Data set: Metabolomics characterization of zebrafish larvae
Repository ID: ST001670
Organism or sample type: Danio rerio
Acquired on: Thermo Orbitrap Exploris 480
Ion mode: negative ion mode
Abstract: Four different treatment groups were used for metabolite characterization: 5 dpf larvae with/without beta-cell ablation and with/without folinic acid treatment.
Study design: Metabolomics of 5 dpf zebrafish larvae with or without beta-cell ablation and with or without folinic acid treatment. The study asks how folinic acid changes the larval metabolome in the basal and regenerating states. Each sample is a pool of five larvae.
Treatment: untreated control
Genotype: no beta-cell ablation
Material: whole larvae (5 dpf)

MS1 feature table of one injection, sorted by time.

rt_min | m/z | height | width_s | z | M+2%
1.85 | 104.043 | 2.0e5 | 151 | - | -
1.85 | 124.002 | 1.5e5 | 26 | - | -
1.85 | 137.986 | 8.6e4 | 16 | - | -
1.86 | 196.049 | 5.0e5 | 6 | - | -
1.86 | 623.344 | 3.8e5 | 3 | - | -
1.86 | 194.906 | 2.1e5 | 4 | - | -
1.86 | 267.153 | 2.1e5 | 6 | - | -
1.86 | 379.156 | 2.0e5 | 4 | - | -
1.86 | 609.328 | 2.0e5 | 3 | - | -
1.86 | 525.326 | 1.8e5 | 6 | - | -
1.86 | 651.376 | 1.8e5 | 4 | - | -
1.86 | 425.258 | 1.8e5 | 4 | - | -
1.86 | 249.078 | 1.7e5 | 6 | - | -
1.86 | 243.567 | 1.5e5 | 5 | - | -
1.86 | 307.065 | 1.4e5 | 3 | - | -
1.86 | 301.112 | 1.4e5 | 7 | - | -
1.86 | 393.172 | 1.3e5 | 6 | - | -
1.86 | 255.088 | 1.1e5 | 6 | - | -
1.86 | 172.007 | 1.0e5 | 4 | - | -
1.87 | 316.040 | 5.7e5 | 4 | - | -
1.87 | 337.205 | 5.5e5 | 6 | - | -
1.87 | 283.111 | 5.5e5 | 4 | - | -
1.87 | 495.315 | 5.2e5 | 6 | - | -
1.87 | 507.315 | 5.1e5 | 4 | - | -
1.87 | 203.057 | 5.0e5 | 7 | - | -
1.87 | 189.041 | 4.9e5 | 4 | - | -
1.87 | 309.153 | 4.2e5 | 5 | 1 | -
1.87 | 279.127 | 4.0e5 | 5 | - | -
1.87 | 637.360 | 3.7e5 | 4 | - | -
1.87 | 307.159 | 3.6e5 | 4 | - | -
1.87 | 323.169 | 3.4e5 | 4 | - | -
1.87 | 172.991 | 3.1e5 | 4 | - | -
1.87 | 209.085 | 3.1e5 | 4 | - | -
1.87 | 381.232 | 3.0e5 | 4 | - | -
1.87 | 497.167 | 2.8e5 | 4 | - | -
1.87 | 283.137 | 2.7e5 | 5 | - | -
1.87 | 283.101 | 2.4e5 | 3 | - | -
1.87 | 269.085 | 2.4e5 | 4 | - | -
1.87 | 307.039 | 2.4e5 | 4 | - | -
1.87 | 196.984 | 2.1e5 | 4 | - | -
1.87 | 153.992 | 2.1e5 | 92 | - | -
1.87 | 245.049 | 2.0e5 | 5 | - | -
1.87 | 305.024 | 1.9e5 | 3 | - | -
1.87 | 485.281 | 1.7e5 | 5 | - | -
1.87 | 295.137 | 1.7e5 | 5 | - | -
1.87 | 183.013 | 1.7e5 | 4 | - | -
1.87 | 577.324 | 1.6e5 | 4 | - | -
1.87 | 266.589 | 1.6e5 | 5 | - | -
1.87 | 411.094 | 1.4e5 | 3 | - | -
1.87 | 310.947 | 1.4e5 | 4 | - | -
1.87 | 425.110 | 1.2e5 | 3 | - | -
1.87 | 234.064 | 1.1e5 | 4 | - | -
1.87 | 139.897 | 9.7e4 | 20 | - | -
1.87 | 351.185 | 9.5e4 | 6 | - | -
1.87 | 226.178 | 9.5e4 | 5 | - | -
1.87 | 183.005 | 9.4e4 | 7 | - | -
1.87 | 321.174 | 8.4e4 | 8 | - | -
1.87 | 81.297 | 7.5e4 | 3 | - | -
1.88 | 227.997 | 4.8e5 | 5 | - | -
1.88 | 203.002 | 8.8e4 | 5 | - | -
1.88 | 77.015 | 6.9e4 | 17 | - | -
1.89 | 180.879 | 3.8e5 | 13 | - | -
1.89 | 462.269 | 8.0e4 | 5 | - | -
1.91 | 311.132 | 5.4e5 | 6 | 1 | -
1.91 | 281.143 | 4.9e5 | 6 | - | -
1.91 | 410.238 | 2.2e5 | 6 | 1 | -
1.91 | 841.529 | 1.5e5 | 4 | 1 | -
1.91 | 277.181 | 6.6e4 | 5 | - | -
1.92 | 79.030 | 5.0e5 | 21 | - | -
1.92 | 376.253 | 4.1e5 | 6 | 1 | -
1.92 | 236.096 | 4.1e5 | 5 | - | -
1.92 | 390.269 | 3.2e5 | 5 | 1 | -
1.92 | 511.274 | 1.8e5 | 7 | - | -
1.92 | 155.907 | 1.8e5 | 4 | - | -
1.92 | 394.170 | 1.6e5 | 5 | - | -
1.92 | 499.310 | 1.6e5 | 5 | 1 | -
1.92 | 512.331 | 1.3e5 | 6 | - | -
1.92 | 496.318 | 1.1e5 | 6 | - | -
1.92 | 255.070 | 1.1e5 | 6 | - | -
1.92 | 436.254 | 1.0e5 | 6 | - | -
1.92 | 199.881 | 9.7e4 | 4 | - | -
1.92 | 524.305 | 9.0e4 | 4 | - | -
1.92 | 147.019 | 7.2e4 | 16 | - | -
1.92 | 135.042 | 6.2e4 | 14 | - | -
1.92 | 160.038 | 6.2e4 | 18 | - | -
1.93 | 158.901 | 4.4e5 | 6 | - | -
1.93 | 428.963 | 1.9e5 | 4 | - | -
1.93 | 384.222 | 1.4e5 | 6 | - | -
1.93 | 266.024 | 1.1e5 | 5 | - | -
1.93 | 211.054 | 9.5e4 | 8 | - | -
1.93 | 159.897 | 6.6e4 | 4 | - | -
1.93 | 110.000 | 6.1e4 | 11 | - | -
1.93 | 793.529 | 5.5e4 | 6 | - | -
1.95 | 88.004 | 4.2e5 | 9 | - | -
1.95 | 213.964 | 3.1e5 | 6 | - | -
1.95 | 382.206 | 3.0e5 | 6 | 1 | -
1.95 | 253.112 | 2.9e5 | 6 | - | -
1.95 | 323.150 | 2.8e5 | 6 | 1 | -
1.95 | 380.190 | 2.3e5 | 6 | 1 | -
1.95 | 269.131 | 2.2e5 | 6 | - | -
1.95 | 352.158 | 2.2e5 | 7 | - | -
1.95 | 374.237 | 2.0e5 | 6 | - | -
1.95 | 390.232 | 1.6e5 | 12 | - | -
1.95 | 392.154 | 1.6e5 | 4 | - | -
1.95 | 418.263 | 1.2e5 | 6 | - | -
1.95 | 241.054 | 1.2e5 | 9 | - | -
1.95 | 509.259 | 1.2e5 | 6 | - | -
1.95 | 406.206 | 1.1e5 | 5 | - | -
1.95 | 378.174 | 1.1e5 | 6 | - | -
1.95 | 249.153 | 1.0e5 | 5 | - | -
1.95 | 366.138 | 8.2e4 | 6 | - | -
1.95 | 368.154 | 6.5e4 | 6 | - | -
1.95 | 281.575 | 6.2e4 | 4 | - | -
1.95 | 370.206 | 5.5e4 | 6 | - | -
1.97 | 302.034 | 4.6e5 | 6 | 1 | -
1.97 | 450.232 | 2.1e5 | 6 | - | -
1.97 | 227.038 | 1.3e5 | 5 | - | -
1.97 | 452.248 | 1.1e5 | 8 | - | -
1.97 | 96.960 | 9.0e4 | 13 | - | -
1.97 | 327.145 | 5.5e4 | 7 | - | -
1.98 | 434.294 | 1.2e5 | 9 | - | -
1.99 | 340.122 | 2.6e5 | 6 | - | -
1.99 | 316.159 | 1.4e5 | 9 | - | -
1.99 | 795.545 | 1.4e5 | 9 | - | -
1.99 | 428.248 | 1.3e5 | 8 | - | -
1.99 | 426.232 | 1.2e5 | 9 | - | -
1.99 | 350.175 | 1.1e5 | 6 | 2 | -
1.99 | 420.279 | 8.4e4 | 4 | - | -
1.99 | 369.174 | 6.4e4 | 10 | - | -
1.99 | 204.973 | 5.6e4 | 5 | - | -
1.99 | 432.279 | 5.5e4 | 8 | - | -
2.00 | 311.186 | 5.3e5 | 5 | 1 | -
2.00 | 454.227 | 4.1e5 | 5 | 1 | -
2.00 | 424.216 | 3.2e5 | 6 | 1 | -
2.00 | 326.143 | 3.0e5 | 6 | - | -
2.00 | 279.160 | 2.3e5 | 6 | 1 | -
2.00 | 406.263 | 1.9e5 | 7 | - | -
2.00 | 769.529 | 1.9e5 | 9 | 1 | -
2.00 | 349.061 | 1.7e5 | 8 | - | -
2.00 | 404.247 | 1.6e5 | 8 | - | -
2.00 | 242.855 | 1.4e5 | 6 | - | -
2.00 | 490.296 | 1.2e5 | 4 | - | -
2.00 | 255.124 | 1.2e5 | 5 | - | -
2.00 | 342.138 | 1.0e5 | 6 | - | -
2.00 | 378.102 | 8.0e4 | 6 | - | -
2.00 | 268.040 | 6.8e4 | 5 | - | -
2.00 | 245.804 | 6.4e4 | 6 | - | -
2.00 | 458.222 | 6.2e4 | 6 | - | -
2.00 | 406.100 | 5.7e4 | 6 | - | -
2.00 | 146.035 | 5.3e4 | 11 | - | -
2.00 | 451.235 | 5.3e4 | 4 | - | -
2.01 | 302.143 | 5.2e5 | 8 | 1 | -
2.01 | 316.122 | 3.8e5 | 8 | 1 | -
2.01 | 249.032 | 2.8e5 | 5 | - | -
2.01 | 257.176 | 2.2e5 | 4 | - | -
2.01 | 337.740 | 1.1e5 | 4 | - | -
2.01 | 314.143 | 1.1e5 | 8 | - | -
2.01 | 214.010 | 7.0e4 | 5 | - | -
2.01 | 360.128 | 6.4e4 | 6 | - | -
2.01 | 590.389 | 6.4e4 | 8 | - | -
2.03 | 355.158 | 4.4e5 | 6 | 1 | -
2.03 | 213.023 | 3.9e5 | 6 | - | -
2.03 | 314.107 | 3.4e5 | 7 | 1 | -
2.03 | 227.830 | 2.3e5 | 8 | - | -
2.03 | 513.289 | 1.7e5 | 13 | 1 | -
2.03 | 398.201 | 1.6e5 | 6 | - | -
2.03 | 211.134 | 1.4e5 | 8 | - | -
2.03 | 224.836 | 1.2e5 | 8 | - | -
2.03 | 247.810 | 9.3e4 | 9 | - | -
2.03 | 188.986 | 9.2e4 | 5 | - | -
2.03 | 277.145 | 7.9e4 | 9 | - | -
2.03 | 339.145 | 7.1e4 | 7 | - | -
2.03 | 311.785 | 6.9e4 | 3 | - | -
2.03 | 327.218 | 5.9e4 | 4 | - | -
2.03 | 297.137 | 5.5e4 | 8 | - | -
2.03 | 444.313 | 5.2e4 | 5 | - | -
2.04 | 255.087 | 5.5e5 | 7 | 1 | -
2.04 | 376.065 | 2.7e5 | 7 | - | -
2.04 | 402.232 | 9.2e4 | 7 | - | -
2.04 | 517.302 | 8.1e4 | 5 | - | -
2.04 | 422.201 | 5.5e4 | 6 | - | -
2.04 | 156.971 | 5.2e4 | 3 | - | -
2.05 | 316.739 | 5.4e5 | 12 | - | -
2.06 | 288.128 | 5.1e5 | 6 | 1 | -
2.06 | 325.166 | 3.0e5 | 6 | - | -
2.06 | 392.248 | 2.9e5 | 7 | 1 | -
2.06 | 426.196 | 2.7e5 | 6 | 1 | -
2.06 | 291.147 | 2.6e5 | 6 | - | -
2.06 | 294.155 | 2.2e5 | 7 | - | -
2.06 | 468.242 | 1.8e5 | 5 | - | -
2.06 | 416.175 | 1.8e5 | 5 | - | -
2.06 | 213.514 | 1.7e5 | 8 | - | -
2.06 | 298.112 | 1.3e5 | 6 | - | -
2.06 | 375.562 | 1.2e5 | 3 | - | -
2.06 | 299.186 | 1.0e5 | 6 | - | -
2.06 | 185.118 | 8.0e4 | 12 | - | -
2.06 | 396.185 | 7.7e4 | 10 | - | -
2.06 | 796.548 | 7.5e4 | 8 | - | -
2.06 | 244.985 | 6.3e4 | 8 | - | -
2.06 | 868.516 | 6.3e4 | 8 | - | -
2.06 | 126.029 | 5.4e4 | 5 | - | -
2.07 | 346.169 | 5.1e5 | 10 | 1 | -
2.07 | 376.566 | 5.1e5 | 6 | - | -
2.07 | 376.216 | 3.6e5 | 8 | 1 | -
2.07 | 374.201 | 2.7e5 | 7 | 1 | -
2.07 | 314.939 | 2.6e5 | 5 | - | -
2.07 | 318.737 | 2.4e5 | 10 | - | -
2.07 | 362.201 | 2.3e5 | 12 | 1 | -
2.07 | 312.091 | 2.2e5 | 3 | - | -
2.07 | 230.013 | 2.1e5 | 5 | - | -
2.07 | 340.286 | 1.6e5 | 4 | - | -
2.07 | 349.939 | 1.6e5 | 5 | - | -
2.07 | 126.031 | 1.5e5 | 6 | - | -
2.07 | 295.122 | 1.4e5 | 8 | - | -
2.07 | 342.228 | 1.2e5 | 3 | - | -
2.07 | 501.289 | 8.7e4 | 4 | - | -
2.07 | 500.105 | 8.5e4 | 4 | - | -
2.07 | 79.956 | 7.6e4 | 15 | - | -
2.07 | 253.181 | 7.0e4 | 4 | - | -
2.07 | 181.992 | 6.1e4 | 6 | - | -
2.07 | 171.028 | 5.7e4 | 13 | - | -
2.08 | 343.158 | 5.4e5 | 8 | - | -
2.08 | 272.096 | 4.5e5 | 5 | - | -
2.08 | 372.185 | 4.0e5 | 6 | 1 | -
2.08 | 273.186 | 3.7e5 | 4 | 1 | -
2.08 | 474.217 | 3.5e5 | 7 | 1 | -
2.08 | 370.169 | 3.0e5 | 6 | 1 | -
2.08 | 442.227 | 2.5e5 | 9 | - | -
2.08 | 362.090 | 2.3e5 | 6 | - | -
2.08 | 271.101 | 1.7e5 | 5 | - | -
2.08 | 326.122 | 1.5e5 | 6 | - | -
2.08 | 230.578 | 9.5e4 | 6 | - | -
2.08 | 498.006 | 8.6e4 | 4 | - | -
2.08 | 346.911 | 8.5e4 | 4 | - | -
2.08 | 374.037 | 8.2e4 | 5 | - | -
2.08 | 288.055 | 7.1e4 | 3 | - | -
2.08 | 216.011 | 7.0e4 | 6 | - | -
2.10 | 88.004 | 5.1e5 | 6 | - | -
2.10 | 255.033 | 2.3e5 | 6 | - | -
2.10 | 284.096 | 1.1e5 | 8 | - | -
2.10 | 667.087 | 6.5e4 | 21 | - | -
2.10 | 326.169 | 6.3e4 | 5 | - | -
2.10 | 466.227 | 6.2e4 | 9 | - | -
2.11 | 343.086 | 3.5e5 | 6 | - | -
2.11 | 312.254 | 2.8e5 | 5 | 1 | -
2.11 | 361.588 | 1.7e5 | 6 | - | -
2.11 | 160.935 | 6.6e4 | 12 | - | -
2.11 | 469.246 | 5.3e4 | 6 | - | -
2.12 | 364.216 | 4.2e5 | 8 | 1 | -
2.12 | 195.139 | 2.3e5 | 8 | - | -
2.12 | 423.221 | 1.5e5 | 6 | - | -
2.12 | 236.078 | 1.4e5 | 6 | - | -
2.12 | 270.081 | 8.2e4 | 6 | - | -
2.12 | 464.105 | 7.9e4 | 6 | - | -
2.12 | 470.222 | 5.1e4 | 5 | - | -
2.13 | 529.284 | 4.8e5 | 9 | 1 | -
2.13 | 137.024 | 4.6e5 | 5 | - | -
2.13 | 224.541 | 3.3e5 | 5 | - | -
2.13 | 341.160 | 2.4e5 | 8 | - | -
2.13 | 449.151 | 2.2e5 | 6 | - | -
2.13 | 159.066 | 2.0e5 | 8 | - | -
2.13 | 527.268 | 1.9e5 | 6 | - | -
2.13 | 256.029 | 1.9e5 | 6 | - | -
2.13 | 360.185 | 1.4e5 | 8 | - | -
2.13 | 362.106 | 1.3e5 | 4 | - | -
2.13 | 275.202 | 1.2e5 | 6 | - | -
2.13 | 332.154 | 1.1e5 | 9 | - | -
2.13 | 446.258 | 1.1e5 | 4 | - | -
2.13 | 797.560 | 1.1e5 | 9 | - | -
2.13 | 232.547 | 1.0e5 | 4 | - | -
2.13 | 329.070 | 7.2e4 | 3 | - | -
2.13 | 271.192 | 6.3e4 | 8 | - | -
2.13 | 236.060 | 5.8e4 | 4 | - | -
2.13 | 338.795 | 5.8e4 | 14 | - | -
2.14 | 420.242 | 9.3e4 | 7 | - | -
2.14 | 94.005 | 8.5e4 | 28 | - | -
2.14 | 115.077 | 6.2e4 | 7 | - | -
2.14 | 395.220 | 6.1e4 | 5 | - | -
2.15 | 172.958 | 2.7e5 | 5 | - | -
2.15 | 296.096 | 2.3e5 | 4 | - | -
2.15 | 260.096 | 9.7e4 | 8 | - | -
2.15 | 340.796 | 6.8e4 | 11 | - | -
2.15 | 162.023 | 6.7e4 | 16 | - | -
2.15 | 238.870 | 6.5e4 | 7 | - | -
2.17 | 295.228 | 5.2e5 | 6 | 1 | -
2.17 | 303.233 | 4.2e5 | 7 | 1 | -
2.17 | 88.004 | 4.0e5 | 35 | - | -
2.17 | 277.217 | 3.9e5 | 6 | 1 | -
2.17 | 329.143 | 2.2e5 | 6 | - | -
2.17 | 308.154 | 2.1e5 | 7 | - | -
2.17 | 271.155 | 1.6e5 | 6 | - | -
2.17 | 295.134 | 1.4e5 | 5 | - | -
2.17 | 315.233 | 1.4e5 | 7 | - | -
2.17 | 368.130 | 1.4e5 | 6 | - | -
2.17 | 223.134 | 1.4e5 | 14 | - | -
2.17 | 459.296 | 1.3e5 | 6 | - | -
2.17 | 247.170 | 1.2e5 | 10 | - | -
2.17 | 348.149 | 1.2e5 | 6 | - | -
2.17 | 239.108 | 1.0e5 | 8 | - | -
2.17 | 284.223 | 1.0e5 | 4 | - | -
2.17 | 258.153 | 1.0e5 | 6 | - | -
2.17 | 251.093 | 8.7e4 | 8 | - | -
2.17 | 231.069 | 8.1e4 | 8 | - | -
2.17 | 325.275 | 8.1e4 | 7 | - | -
2.17 | 229.181 | 7.9e4 | 10 | - | -
2.17 | 349.109 | 7.3e4 | 4 | - | -
2.18 | 241.217 | 5.6e5 | 6 | - | -
2.18 | 271.933 | 3.9e5 | 5 | - | -
2.18 | 207.103 | 3.1e5 | 5 | - | -
2.18 | 357.149 | 3.1e5 | 4 | 1 | -
2.18 | 213.186 | 2.8e5 | 6 | - | -
2.18 | 283.228 | 2.7e5 | 6 | - | -
2.18 | 265.181 | 2.5e5 | 6 | - | -
2.18 | 311.259 | 2.1e5 | 6 | - | -
2.18 | 293.211 | 2.0e5 | 6 | - | -
2.18 | 267.233 | 1.9e5 | 8 | - | -
2.18 | 778.420 | 1.6e5 | 4 | - | -
2.18 | 294.081 | 1.6e5 | 6 | - | -
2.18 | 173.007 | 1.5e5 | 4 | - | -
2.18 | 79.958 | 1.4e5 | 6 | - | -
2.18 | 345.022 | 1.3e5 | 4 | - | -
2.18 | 442.190 | 1.2e5 | 4 | - | -
2.18 | 350.037 | 1.2e5 | 4 | - | -
2.18 | 224.804 | 1.2e5 | 4 | - | -
2.18 | 339.290 | 1.1e5 | 6 | - | -
2.18 | 346.133 | 1.1e5 | 12 | - | -
2.18 | 325.239 | 1.0e5 | 9 | - | -
2.18 | 226.801 | 9.0e4 | 4 | - | -
2.18 | 201.113 | 8.3e4 | 6 | - | -
2.18 | 225.186 | 8.3e4 | 4 | - | -
2.18 | 564.187 | 7.3e4 | 7 | - | -
2.18 | 362.165 | 6.4e4 | 6 | - | -
2.18 | 228.993 | 6.3e4 | 6 | - | -
2.18 | 321.243 | 6.1e4 | 4 | - | -
2.19 | 223.570 | 1.4e5 | 6 | - | -
2.19 | 180.034 | 1.4e5 | 5 | - | -
2.19 | 389.091 | 1.1e5 | 6 | - | -
2.19 | 545.315 | 9.1e4 | 7 | - | -
2.19 | 355.264 | 8.6e4 | 12 | - | -
2.19 | 341.270 | 7.2e4 | 8 | - | -
2.19 | 313.275 | 6.2e4 | 4 | - | -
2.20 | 246.081 | 2.2e5 | 12 | - | -
2.20 | 257.176 | 2.0e5 | 4 | - | -
2.20 | 587.359 | 1.6e5 | 3 | - | -
2.20 | 193.160 | 1.4e5 | 5 | - | -
2.20 | 193.123 | 1.1e5 | 5 | - | -
2.20 | 251.165 | 1.1e5 | 13 | - | -
2.20 | 281.212 | 1.0e5 | 7 | - | -
2.20 | 216.854 | 1.0e5 | 15 | - | -
2.20 | 82.954 | 9.7e4 | 5 | - | -
2.20 | 641.382 | 9.3e4 | 4 | - | -
2.20 | 263.165 | 8.7e4 | 13 | - | -
2.20 | 358.170 | 8.5e4 | 6 | - | -
2.20 | 438.195 | 7.1e4 | 7 | - | -
2.20 | 485.069 | 6.8e4 | 12 | - | -
2.20 | 348.021 | 6.6e4 | 5 | - | -
2.20 | 234.872 | 5.4e4 | 16 | - | -
2.21 | 577.374 | 5.6e5 | 6 | 1 | -
2.21 | 322.169 | 5.3e5 | 14 | - | -
2.21 | 325.202 | 5.2e5 | 7 | 1 | -
2.21 | 227.997 | 4.7e5 | 5 | - | -
2.21 | 299.259 | 4.4e5 | 6 | 1 | -
2.21 | 313.181 | 4.0e5 | 4 | - | -
2.21 | 225.150 | 3.8e5 | 9 | - | -
2.21 | 220.147 | 3.6e5 | 3 | - | -
2.21 | 305.249 | 3.0e5 | 9 | - | -
2.21 | 431.265 | 2.7e5 | 8 | - | -
2.21 | 227.129 | 2.5e5 | 8 | - | -
2.21 | 207.139 | 2.5e5 | 6 | - | -
2.21 | 445.281 | 2.4e5 | 6 | 1 | -
2.21 | 388.156 | 2.0e5 | 5 | - | -
2.21 | 249.186 | 1.9e5 | 8 | - | -
2.21 | 389.068 | 1.8e5 | 5 | - | -
2.21 | 767.487 | 1.8e5 | 8 | 1 | -
2.21 | 370.133 | 1.7e5 | 7 | - | -
2.21 | 267.197 | 1.6e5 | 6 | - | -
2.21 | 281.176 | 1.6e5 | 11 | - | -
2.21 | 403.066 | 1.2e5 | 5 | - | -
2.21 | 365.270 | 1.2e5 | 4 | - | -
2.21 | 322.239 | 1.1e5 | 8 | - | -
2.21 | 417.159 | 1.0e5 | 5 | - | -
2.21 | 331.150 | 9.5e4 | 3 | - | -
2.21 | 215.129 | 9.2e4 | 3 | - | -
2.21 | 281.240 | 8.0e4 | 7 | - | -
2.21 | 353.161 | 7.7e4 | 6 | - | -
2.21 | 124.991 | 7.5e4 | 4 | - | -
2.21 | 778.514 | 7.4e4 | 9 | - | -
2.21 | 429.250 | 7.1e4 | 10 | - | -
2.21 | 313.202 | 6.0e4 | 3 | - | -
2.21 | 441.214 | 5.9e4 | 5 | - | -
2.21 | 323.221 | 5.7e4 | 7 | - | -
2.22 | 260.060 | 4.5e5 | 5 | - | -
2.22 | 244.138 | 2.5e5 | 5 | - | -
2.22 | 351.220 | 2.4e5 | 10 | 1 | -
2.22 | 264.091 | 2.1e5 | 6 | - | -
2.22 | 185.155 | 2.1e5 | 6 | - | -
2.22 | 267.160 | 1.8e5 | 10 | - | -
2.22 | 793.502 | 1.8e5 | 11 | 1 | -
2.22 | 297.207 | 1.7e5 | 5 | - | -
2.22 | 256.192 | 1.6e5 | 4 | - | -
